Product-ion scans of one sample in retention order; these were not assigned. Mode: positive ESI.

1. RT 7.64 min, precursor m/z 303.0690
268.219 8
268.170 10
257.260 8
248.139 12
248.125 30
245.163 9
222.129 16
221.127 100
220.206 11
203.110 7
198.095 9
185.127 10
182.085 12
181.114 7
179.112 15
175.078 15
173.104 23
168.003 7
166.080 7
159.045 7
149.007 13
146.035 9
143.092 7
139.055 40
139.048 37
134.049 7
130.075 11
123.059 33
123.051 9
119.087 8
115.044 8
111.984 7
99.103 8
98.108 8
83.084 8
70.030 7

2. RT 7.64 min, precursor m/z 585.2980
545.143 37
544.143 44
543.141 37
542.298 50
536.817 40
533.662 31
527.201 70
515.124 30
513.284 51
511.265 32
487.754 30
467.224 38
450.712 36
446.135 48
421.156 42
419.302 40
414.124 32
390.278 42
367.147 69
326.247 71
322.112 49
304.904 30
288.168 32
265.119 65
247.103 34
242.084 32
229.047 100
207.072 37
207.061 59
164.071 33
157.045 39
152.114 50
149.025 34
133.087 46
131.074 32
122.067 46

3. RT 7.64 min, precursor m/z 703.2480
703.255 76
686.250 12
685.262 11
676.247 11
663.186 13
659.332 13
656.349 17
642.313 25
635.291 11
628.227 12
627.201 12
623.197 19
603.187 14
585.687 11
563.514 14
563.490 14
498.195 13
471.169 18
455.098 13
448.275 10
421.146 20
410.313 11
381.088 20
336.200 11
265.107 100
249.153 11
247.095 12
215.101 11
207.123 12
207.073 42
189.052 12
125.097 14
116.108 11

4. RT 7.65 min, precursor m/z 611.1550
594.242 7
593.170 5
549.394 6
527.152 6
525.446 13
472.168 8
471.161 31
463.143 6
454.127 23
453.141 5
453.113 63
441.216 5
437.216 23
424.200 8
423.198 52
413.112 5
388.977 12
377.184 5
355.090 7
273.135 5
266.111 9
265.109 100
229.049 9
197.090 8
197.077 5
189.054 6
149.026 9
111.084 5

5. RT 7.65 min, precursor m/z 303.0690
286.153 10
285.179 10
263.149 18
262.228 10
248.124 62
248.105 8
245.091 13
244.206 10
232.065 16
222.127 12
221.211 10
221.126 100
219.076 15
206.070 8
202.027 7
199.121 7
188.015 9
187.070 11
185.105 10
177.092 15
176.109 9
175.078 21
161.101 11
155.098 17
145.000 9
144.095 25
143.051 11
140.042 8
139.118 16
139.061 8
139.052 20
123.055 97
122.022 9
109.109 29
105.070 13
85.068 9

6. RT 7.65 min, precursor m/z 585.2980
576.311 31
562.297 45
545.238 28
545.167 28
541.242 100
540.138 54
488.248 36
469.255 31
469.072 28
464.175 33
423.283 24
422.169 26
421.274 30
405.703 44
399.123 57
373.162 33
359.711 27
355.091 48
351.196 46
303.095 35
283.124 32
277.079 49
265.107 55
248.135 94
247.058 36
244.171 32
229.039 33
210.159 57
207.066 39
133.086 59
101.058 36
95.094 52

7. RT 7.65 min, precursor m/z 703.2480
703.244 57
691.924 16
685.154 30
672.758 20
667.341 24
645.417 18
645.210 22
641.311 16
628.222 24
627.209 18
615.232 20
570.169 15
563.507 84
554.343 23
550.294 16
544.234 23
544.158 15
541.188 17
463.305 16
454.749 19
407.117 20
393.176 15
363.132 24
356.134 19
337.174 16
335.101 15
324.129 34
305.104 30
277.073 18
265.129 19
265.110 100
265.102 37
256.154 15
239.117 16
207.071 59
207.063 30

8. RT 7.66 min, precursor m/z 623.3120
615.320 34
614.318 35
606.331 100
606.294 37
594.297 38
583.333 39
568.255 99
563.287 40
528.117 34
518.279 44
514.909 40
513.537 39
491.272 41
489.519 34
475.296 52
455.275 57
440.262 82
426.198 42
422.228 36
418.147 44
400.167 65
395.173 34
378.250 44
363.199 40
347.173 34
305.012 36
295.094 33
281.179 47
279.139 36
265.104 67
236.170 34
221.128 37
217.102 43
207.063 57
199.112 34

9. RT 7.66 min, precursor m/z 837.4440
837.452 100
822.531 1
820.427 1
819.513 2
815.377 1
803.745 2
798.513 2
797.104 3
792.371 2
791.385 3
789.292 2
761.131 3
758.309 2
757.927 2
708.215 1
705.212 2
704.275 2
659.201 2
657.025 2
652.239 6
649.349 1
649.134 2
628.032 1
611.927 2
596.127 2
471.240 1
467.252 2
413.137 1
410.257 2
401.225 3
354.212 1
342.138 1
320.050 2
135.082 1
99.014 3
89.061 1

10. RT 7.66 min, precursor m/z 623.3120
609.514 36
607.305 29
606.840 56
606.336 34
597.843 33
594.311 100
578.265 42
547.262 30
535.330 32
475.197 25
459.745 25
429.244 25
419.055 34
418.134 47
343.167 39
326.080 34
324.157 31
309.177 36
281.173 28
277.106 53
266.113 28
265.114 32
265.104 27
263.132 65
255.060 55
244.072 25
242.121 29
219.066 34
177.114 30
171.006 25
133.091 37
133.083 32
119.088 26
100.113 28
100.089 40
100.085 66

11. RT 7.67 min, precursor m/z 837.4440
837.447 100
833.558 2
823.796 2
820.362 1
820.316 2
820.289 1
819.392 3
801.362 2
794.258 1
791.369 2
784.017 2
777.868 1
749.952 1
739.248 1
731.405 2
729.310 1
720.816 2
711.087 2
665.315 3
601.345 4
596.044 2
584.328 1
541.179 2
532.236 2
527.889 3
493.269 2
443.140 2
436.147 2
428.185 2
421.147 2
385.085 2
328.092 5
281.129 1
266.113 2
263.183 1
127.031 2

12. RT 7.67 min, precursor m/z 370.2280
288.150 3
265.159 2
253.243 9
253.233 6
252.232 100
246.147 2
245.039 3
241.066 4
232.108 2
205.090 4
196.168 4
170.158 10
170.147 6
169.054 3
153.138 3
153.125 11
152.142 3
135.116 21
135.091 5
121.103 2
114.092 5
111.118 6
107.087 14
101.113 2
100.112 17
97.072 2
97.067 7
93.069 3
83.083 3
81.070 4
58.071 3

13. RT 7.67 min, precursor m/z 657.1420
639.198 12
622.408 6
614.297 7
603.817 6
600.148 7
599.102 8
593.304 6
582.105 35
581.123 12
581.096 100
556.373 6
512.229 9
509.147 16
484.198 6
451.065 11
435.664 6
427.143 7
425.134 6
315.167 8
297.238 6
287.009 8
283.143 7
261.937 6
245.046 26
245.029 10
208.066 8
206.155 6
186.998 6
166.083 6
158.057 5
157.105 11
138.068 6
113.028 17
112.123 8
90.069 9
89.062 7

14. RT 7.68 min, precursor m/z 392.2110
375.252 10
353.151 7
352.122 14
351.201 10
333.246 11
331.180 16
310.222 12
310.195 10
305.127 9
302.181 9
294.160 9
292.241 43
292.226 78
292.177 12
285.198 9
282.220 10
279.106 8
266.075 8
256.175 12
255.154 9
251.129 100
250.193 11
231.130 12
223.142 10
223.130 16
223.121 11
222.059 23
219.091 8
207.126 10
191.107 53
165.042 14
163.110 42
150.098 14
149.017 11
147.120 12
141.071 7

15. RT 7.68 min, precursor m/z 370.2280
334.138 5
330.134 3
329.145 8
329.130 10
270.135 5
265.165 4
253.237 10
252.232 100
249.088 4
237.098 5
231.154 4
212.991 5
203.143 3
199.059 4
195.097 3
170.157 16
163.081 4
160.977 4
153.127 13
153.050 7
147.080 4
141.110 3
135.120 9
112.087 3
108.092 4
107.094 4
107.087 4
101.116 4
100.121 5
100.112 35
100.083 4
97.069 8
97.063 3
93.068 4
83.089 3
79.059 4

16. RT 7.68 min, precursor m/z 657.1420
640.256 19
640.230 16
639.481 10
639.346 9
639.237 16
639.165 13
629.298 12
623.838 10
608.740 12
582.091 13
581.123 13
581.095 100
540.209 24
531.286 15
527.134 11
518.258 11
492.275 11
470.095 13
452.069 17
451.068 45
451.005 10
444.175 27
390.243 11
371.231 10
355.116 10
347.651 17
319.212 13
265.100 12
245.035 49
245.021 20
229.054 11
174.006 12
171.067 11
134.962 12
133.091 9
112.110 12

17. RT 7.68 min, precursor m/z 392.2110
392.206 45
375.262 22
374.234 28
347.206 30
343.008 20
336.146 20
333.196 30
333.109 34
311.668 30
311.098 32
310.128 58
296.230 31
293.242 24
293.220 31
293.193 30
292.235 100
251.229 28
251.133 61
251.124 99
237.198 21
224.133 29
223.132 31
222.110 25
222.084 21
219.102 47
209.083 47
206.120 23
205.121 29
191.112 42
191.105 23
177.088 21
174.052 21
163.115 75
163.106 28
135.121 21
107.092 21

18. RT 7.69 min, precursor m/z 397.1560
357.220 6
353.255 2
348.397 3
343.136 5
317.173 4
310.125 4
297.132 10
295.129 4
283.121 5
281.147 3
271.228 4
238.151 2
215.856 3
214.120 2
212.109 3
211.100 12
211.090 20
210.086 44
209.091 6
209.079 44
149.023 3
123.047 34
123.039 48
122.110 2
121.063 3
111.034 3
110.040 52
110.033 100

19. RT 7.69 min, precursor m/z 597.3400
589.310 33
584.313 29
580.086 31
552.155 42
551.263 49
548.713 42
545.201 26
544.781 33
541.254 31
540.307 31
521.304 36
506.260 34
491.242 37
488.245 43
481.154 27
476.272 36
475.171 32
447.217 61
444.201 45
437.711 30
412.203 61
395.233 28
395.080 26
390.234 34
373.200 27
353.681 36
352.200 29
349.188 39
323.218 28
275.177 43
272.095 58
208.078 48
207.066 100
165.136 31
131.075 57

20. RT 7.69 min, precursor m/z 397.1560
394.839 3
380.360 4
380.186 3
357.224 3
357.186 7
357.167 8
356.201 4
352.098 3
337.029 4
335.176 8
334.190 3
319.096 3
300.251 3
287.100 3
283.109 5
281.145 3
271.144 3
211.101 8
211.092 18
210.090 55
209.091 5
209.076 29
208.079 3
201.089 4
196.169 3
188.061 5
168.101 4
161.064 5
123.041 30
111.122 5
111.043 5
110.039 34
110.034 100
109.094 4
109.068 4
105.035 5

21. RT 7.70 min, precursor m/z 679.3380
662.416 29
661.016 22
660.310 21
656.349 20
622.290 39
621.205 23
599.803 19
587.190 20
586.744 20
557.383 18
556.119 19
546.598 32
539.251 19
520.335 28
508.224 19
497.696 19
453.125 22
451.232 18
391.090 25
368.243 33
355.336 21
352.173 19
333.176 23
329.133 19
295.073 30
265.111 57
265.095 29
245.192 23
236.100 100
224.120 19
212.091 18
207.066 39
206.095 25
171.042 23
143.110 18

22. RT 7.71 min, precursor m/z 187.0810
172.088 35
172.027 6
171.080 15
167.039 6
161.054 9
159.127 6
159.095 15
158.072 29
157.107 7
157.076 15
157.064 43
154.084 19
154.075 42
153.075 10
153.067 13
148.065 6
143.090 45
143.085 15
141.069 32
130.077 21
129.070 64
128.079 6
128.069 14
128.062 46
118.076 11
117.073 11
117.066 17
116.068 13
115.055 50
105.071 30
105.039 14
91.057 100
91.051 20
81.070 9
79.054 12
77.037 16

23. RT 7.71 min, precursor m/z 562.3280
545.174 22
544.273 19
544.234 25
507.169 25
474.096 19
459.228 19
451.784 20
428.210 24
422.027 22
421.217 64
369.195 48
367.117 19
364.111 28
362.268 19
354.063 22
345.096 20
345.048 19
330.124 21
326.198 22
314.068 20
311.112 29
311.056 39
309.175 38
303.059 24
302.156 20
282.150 25
265.113 100
248.125 28
236.174 63
231.179 25
205.131 21
196.134 33
187.111 19
179.104 22
133.086 40
105.075 28

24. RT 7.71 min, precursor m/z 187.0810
172.090 90
158.106 10
158.072 21
157.101 14
157.065 22
154.083 16
154.075 34
153.068 34
152.073 11
152.061 12
145.103 16
144.088 10
144.081 10
143.092 59
143.085 18
141.071 92
131.048 14
130.080 16
130.074 18
129.070 100
128.068 18
128.061 30
117.080 19
117.075 80
115.063 37
115.054 29
114.052 14
105.075 18
105.067 50
105.036 14
105.031 16
103.056 28
92.063 10
91.054 80
81.070 11
65.036 12

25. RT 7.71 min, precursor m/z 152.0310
150.052 86
150.043 30
127.053 78
126.051 100
124.972 41
102.056 49
69.994 26

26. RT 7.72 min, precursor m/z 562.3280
546.137 58
545.260 61
544.399 35
532.803 39
520.193 35
518.305 46
509.250 44
487.079 39
480.249 61
480.066 52
472.179 61
443.192 36
386.128 32
378.190 32
375.211 79
371.135 37
357.252 35
341.256 34
326.122 100
316.236 36
315.161 39
313.165 89
291.169 34
280.143 46
264.074 34
257.017 40
251.078 80
247.139 75
247.060 36
243.186 36
235.034 45
208.141 68
192.067 40
177.124 43
149.038 67
112.116 85

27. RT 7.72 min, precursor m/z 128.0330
126.049 15
103.051 5
103.045 3
102.048 100
101.044 2
85.054 3
78.050 10
78.045 5
77.044 5
77.035 3
76.031 2
50.018 3

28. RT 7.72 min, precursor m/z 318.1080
298.102 12
297.101 36
270.112 16
269.105 70
265.077 16
261.149 6
259.083 7
255.093 6
240.078 10
237.085 20
237.072 18
231.089 6
227.091 9
227.056 7
221.079 8
215.111 6
210.191 8
209.068 11
201.102 9
201.088 7
201.064 7
201.039 9
187.117 10
186.084 10
179.058 7
175.068 7
173.069 7
171.121 9
169.103 13
166.081 8
163.118 7
146.076 7
143.088 10
137.063 11
129.071 9
105.035 100

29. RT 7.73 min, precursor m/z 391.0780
373.221 7
363.183 3
342.082 5
313.091 7
313.075 42
299.184 3
291.166 4
290.102 4
281.062 5
255.170 6
255.080 6
254.059 14
254.050 4
253.077 5
253.056 100
251.133 9
245.070 3
243.052 6
243.038 4
239.075 6
225.206 4
223.138 6
215.042 9
209.066 8
209.046 10
207.122 4
193.060 4
191.104 7
185.033 4
171.064 12
163.086 4
162.094 3
161.059 4
149.034 8
132.087 5
95.091 3

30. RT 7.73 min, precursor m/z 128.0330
126.051 7
126.040 3
103.049 6
102.048 100
101.040 2
78.049 11
78.045 10
77.041 8
76.035 3
76.028 2

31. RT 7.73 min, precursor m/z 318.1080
299.093 12
298.098 21
297.106 45
297.095 31
270.112 15
269.103 36
269.092 17
267.083 22
259.076 17
253.068 23
237.089 13
237.074 11
230.086 14
229.074 15
227.064 18
223.083 12
209.073 16
199.063 18
194.107 11
187.113 25
173.130 11
171.117 33
169.105 25
157.105 11
153.056 13
148.029 12
147.073 11
135.083 17
129.066 14
128.059 14
113.066 18
107.090 16
106.039 11
105.042 18
105.034 100
95.054 11

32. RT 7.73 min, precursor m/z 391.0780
376.254 9
373.104 9
350.119 10
346.133 20
341.070 6
313.078 50
285.082 10
283.069 7
281.046 9
271.064 10
265.153 6
255.070 10
254.060 10
253.063 53
253.051 100
251.123 11
246.106 6
243.156 7
241.084 9
232.073 6
228.177 5
223.121 5
215.050 11
215.035 8
210.071 6
209.056 10
200.047 9
199.143 8
189.135 11
185.016 7
164.114 6
163.113 5
161.143 6
141.089 6
117.080 8
71.048 6

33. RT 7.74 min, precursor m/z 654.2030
549.274 2
413.126 5
266.121 2
266.113 5
265.109 45
208.071 8
207.066 100
149.023 20

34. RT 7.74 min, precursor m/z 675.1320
657.143 11
644.897 11
617.110 19
613.238 11
584.530 17
581.094 11
564.310 20
554.664 20
545.071 15
535.717 14
529.069 11
527.148 30
527.126 16
470.107 10
470.088 20
469.090 100
469.076 62
451.076 17
442.740 11
398.243 41
398.227 12
383.234 11
345.065 13
321.081 30
321.064 41
265.107 83
264.024 22
263.170 10
263.025 72
260.145 14
236.147 11
227.129 13
207.078 21
207.066 21
101.070 11

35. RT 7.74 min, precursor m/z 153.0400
151.054 100
150.050 24
150.042 5
136.029 7
128.065 14
128.056 5
127.056 23
126.972 8
126.953 5
125.972 5
101.039 5
92.052 6
74.018 13
69.070 5
58.067 5

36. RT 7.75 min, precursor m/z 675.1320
662.236 21
657.799 21
657.585 16
657.415 21
653.318 15
644.678 16
633.273 17
617.299 19
604.372 21
600.163 16
569.300 16
568.764 16
528.139 38
527.133 86
503.294 14
493.252 16
470.090 33
469.111 19
469.088 98
469.066 84
452.083 26
443.216 21
411.918 16
399.197 18
398.246 20
396.110 15
321.078 17
321.061 20
265.112 100
265.103 43
263.017 88
238.107 19
207.070 45
204.985 16
173.055 14
151.100 15

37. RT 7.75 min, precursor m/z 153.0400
151.056 100
128.060 14
127.055 32
102.956 12
100.956 15
98.960 14
95.085 19
93.068 14
84.936 14
70.990 16
70.978 12
65.035 14
59.074 23

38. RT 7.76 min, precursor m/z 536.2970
519.311 97
519.277 82
509.271 66
503.313 44
500.282 43
496.258 49
495.248 100
477.200 49
463.203 62
438.225 43
437.212 74
437.098 44
415.136 46
394.322 74
377.188 56
364.227 59
333.110 53
326.273 43
316.265 44
293.157 77
292.202 47
265.110 46
257.128 49
253.101 46
241.125 93
236.201 62
215.136 44
207.062 65
204.174 50
189.067 72
188.034 69
179.043 53
174.061 47
163.077 46
156.109 56
106.030 49

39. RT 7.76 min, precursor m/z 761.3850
761.390 100
745.438 5
717.234 2
697.474 2
690.378 2
681.233 3
670.358 3
668.264 2
627.719 2
610.732 2
590.555 5
577.399 5
570.751 2
542.718 3
529.214 2
524.231 3
516.980 2
468.225 2
455.059 2
432.085 2
426.251 2
425.191 2
413.119 3
399.200 2
387.144 2
387.107 2
381.148 5
341.208 2
340.156 2
331.242 3
313.174 2
289.095 2
162.201 2
152.106 2
149.138 2
133.082 3

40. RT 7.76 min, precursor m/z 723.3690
723.375 100
689.399 10
687.508 10
685.862 8
638.187 9
630.121 6
599.253 9
590.785 9
568.346 8
555.293 12
555.253 6
516.745 8
503.250 20
501.215 15
476.245 7
470.122 7
439.655 10
399.207 13
389.198 12
362.884 11
349.150 11
348.143 12
348.071 8
338.716 7
325.127 6
310.080 8
308.048 13
293.187 6
257.101 7
256.148 8
173.103 8
154.123 6

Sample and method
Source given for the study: cover crops
Preparation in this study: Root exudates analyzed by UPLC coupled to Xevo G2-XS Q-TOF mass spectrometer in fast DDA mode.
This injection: material: root exudate
Project: CoverCrop RootExudates LCMS/MS DDA
MassIVE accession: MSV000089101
